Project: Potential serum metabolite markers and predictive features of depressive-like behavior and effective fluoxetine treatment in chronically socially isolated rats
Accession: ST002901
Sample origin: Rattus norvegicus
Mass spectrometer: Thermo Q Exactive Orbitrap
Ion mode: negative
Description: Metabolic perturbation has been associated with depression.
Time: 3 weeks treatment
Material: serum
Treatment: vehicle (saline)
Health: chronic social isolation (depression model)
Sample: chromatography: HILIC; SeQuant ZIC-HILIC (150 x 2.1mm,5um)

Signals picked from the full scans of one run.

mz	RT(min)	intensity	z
236.0964	2.06	8.7e4	-
885.5501	2.06	6.3e4	1
73.0277	2.06	5.4e4	-
280.9204	2.06	4.5e4	-
304.0497	2.06	3.2e4	-
164.8370	2.06	1.2e4	-
146.9671	2.12	4.4e4	-
197.9848	2.12	2.3e4	-
167.0471	2.12	1.1e4	-
250.0722	2.17	2.5e5	-
231.0878	2.17	6.2e4	-
653.3015	2.17	4.3e4	-
291.0331	2.17	3.3e4	-
172.0309	2.17	2.3e4	-
237.0804	2.17	1.2e4	-
190.0365	2.22	3.8e5	-
138.9418	2.22	8.4e4	-
173.0271	2.22	7.9e4	-
158.9020	2.22	7.8e4	-
114.9376	2.22	6.3e4	-
464.3012	2.22	6.0e4	-
361.1500	2.22	6.0e4	-
248.0602	2.22	5.5e4	-
206.8552	2.22	2.3e4	-
122.0009	2.22	2.2e4	-
91.0043	2.28	3.9e5	-
96.9610	2.28	2.1e5	-
144.0313	2.28	9.3e4	-
229.8608	2.28	7.7e4	-
293.0236	2.28	6.4e4	-
333.1553	2.28	6.1e4	-
182.8751	2.28	5.7e4	-
93.0101	2.28	5.1e4	-
125.9301	2.28	4.9e4	-
149.0254	2.28	4.4e4	-
249.0804	2.28	4.0e4	-
155.9076	2.28	3.5e4	-
114.0209	2.28	2.4e4	-
116.9358	2.28	2.0e4	-
121.0056	2.28	1.8e4	-
320.1169	2.28	1.6e4	-
179.8810	2.28	1.5e4	-
60.9747	2.28	1.4e4	-
162.0499	2.33	2.4e5	-
317.0909	2.33	1.8e5	-
89.0475	2.33	1.5e5	-
99.0461	2.33	1.0e5	-
322.9495	2.33	5.2e4	-
213.0443	2.33	4.8e4	-
79.9566	2.33	4.2e4	-
79.9572	2.33	3.1e4	-
248.0235	2.33	2.9e4	-
89.0068	2.33	2.4e4	-
105.9615	2.33	2.0e4	-
135.0464	2.39	4.9e5	-
163.0410	2.39	1.3e5	-
276.0181	2.39	1.1e5	-
239.0597	2.39	8.3e4	-
204.0881	2.39	6.4e4	-
216.0881	2.39	5.0e4	-
190.0517	2.39	3.4e4	-
307.0565	2.39	2.7e4	-
179.0393	2.39	2.4e4	-
251.0596	2.44	5.1e5	1
217.0528	2.44	4.8e5	-
349.0023	2.44	3.3e5	1
238.9692	2.44	2.7e5	-
311.0230	2.44	2.6e5	-
215.1043	2.44	1.9e5	-
119.0514	2.44	1.2e5	-
491.2285	2.44	8.7e4	1
209.0670	2.44	4.8e4	-
157.0127	2.44	4.0e4	-
201.0388	2.44	1.7e4	-
146.0470	2.49	4.6e5	-
108.0467	2.49	1.6e5	-
132.8690	2.49	1.2e5	-
247.0281	2.49	1.1e5	-
202.0728	2.49	9.6e4	-
169.0186	2.49	9.6e4	-
116.0519	2.49	9.4e4	-
259.1297	2.49	8.1e4	-
363.0756	2.49	7.3e4	-
258.0079	2.49	6.8e4	-
297.1453	2.49	5.1e4	-
190.9663	2.49	5.0e4	-
223.0649	2.49	4.9e4	-
198.0415	2.49	4.2e4	-
209.0132	2.49	3.8e4	-
327.0110	2.49	3.0e4	-
345.1552	2.49	1.1e4	-
134.8959	2.55	2.4e5	-
102.0207	2.55	1.6e5	-
401.1242	2.55	1.4e5	-
89.0027	2.55	1.1e5	-
197.8086	2.55	8.2e4	-
136.8928	2.55	7.6e4	-
243.9680	2.55	7.4e4	-
698.4493	2.55	6.9e4	-
186.0463	2.55	6.0e4	-
223.0576	2.55	5.5e4	-
199.8057	2.55	3.8e4	-
135.8959	2.55	3.6e4	-
330.0287	2.55	2.7e4	-
493.2442	2.55	2.6e4	-
200.0934	2.55	2.4e4	-
210.0236	2.61	2.9e5	-
670.4178	2.61	2.6e5	1
229.0178	2.61	2.0e5	-
633.4374	2.61	1.5e5	1
496.2738	2.61	9.4e4	1
218.0132	2.61	8.3e4	-
645.3953	2.61	7.9e4	1
218.0673	2.61	6.4e4	-
356.1538	2.61	4.5e4	-
200.0572	2.61	2.5e4	-
115.0220	2.61	2.2e4	-
253.0390	2.61	2.0e4	-
281.0701	2.61	9.3e3	-
227.0678	2.66	4.3e5	-
142.0520	2.66	3.6e5	1
263.0439	2.66	3.5e5	-
605.4060	2.66	3.0e5	1
273.0649	2.66	2.2e5	-
315.0835	2.66	1.1e5	-
204.0881	2.66	8.1e4	-
345.1013	2.66	7.5e4	-
111.0214	2.66	6.4e4	-
153.0568	2.66	3.5e4	-
395.0080	2.66	2.2e4	-
89.0410	2.66	1.8e4	-
144.9608	2.66	1.7e4	-
118.0172	2.66	1.2e4	-
785.3794	2.72	2.4e5	-
490.1483	2.72	8.6e4	-
290.0340	2.72	4.1e4	-
389.2184	2.72	3.3e4	-
135.0311	2.72	2.9e4	-
125.0255	2.72	2.4e4	-
98.9078	2.72	1.3e4	-
577.3744	2.77	4.6e5	1
446.1222	2.77	3.2e5	1
189.0583	2.77	2.9e5	-
137.0368	2.77	2.2e5	-
252.0878	2.77	2.0e5	-
242.0130	2.77	1.8e5	-
177.0412	2.77	1.7e5	-
145.0630	2.77	1.6e5	-
145.0517	2.77	1.5e5	-
436.0931	2.77	1.3e5	-
165.0235	2.77	1.1e5	-
203.9976	2.77	1.1e5	-
203.0568	2.77	1.0e5	-
105.0205	2.77	9.5e4	-
797.4158	2.77	9.2e4	-
89.0349	2.77	6.8e4	-
438.0902	2.77	6.4e4	-
334.1329	2.77	5.5e4	-
124.0780	2.77	5.4e4	-
172.9921	2.77	4.7e4	-
271.1299	2.77	4.6e4	-
463.1126	2.77	4.1e4	-
144.0677	2.77	3.6e4	-
203.0204	2.77	3.4e4	-
148.9924	2.77	2.7e4	-
309.1013	2.77	2.5e4	-
225.0620	2.77	2.3e4	-
88.0046	2.77	1.5e4	-
149.0286	2.77	1.1e4	-
243.0640	2.83	2.7e5	-
398.1009	2.83	2.3e5	-
234.0620	2.83	1.5e5	-
262.0025	2.83	1.4e5	-
614.3549	2.83	1.4e5	-
201.0233	2.83	1.3e5	-
202.0728	2.83	9.4e4	-
157.8730	2.83	9.2e4	-
174.0779	2.83	8.6e4	-
188.0619	2.83	8.0e4	-
168.0675	2.83	7.7e4	-
400.0979	2.83	7.0e4	-
265.1476	2.83	6.6e4	-
392.0477	2.83	6.2e4	-
209.0494	2.83	3.9e4	-
184.0622	2.83	3.2e4	-
276.0545	2.83	2.9e4	-
401.1817	2.83	2.2e4	-
115.0778	2.83	1.6e4	-
191.0934	2.83	1.5e4	-
680.4020	2.88	4.8e5	1
91.0043	2.88	4.2e5	-
86.0002	2.88	3.4e5	-
132.8690	2.88	3.1e5	-
708.4334	2.88	2.9e5	1
164.0130	2.88	2.7e5	-
347.1167	2.88	2.6e5	1
155.8752	2.88	2.1e5	-
208.0655	2.88	2.1e5	-
253.0928	2.88	2.0e5	-
247.0281	2.88	2.0e5	-
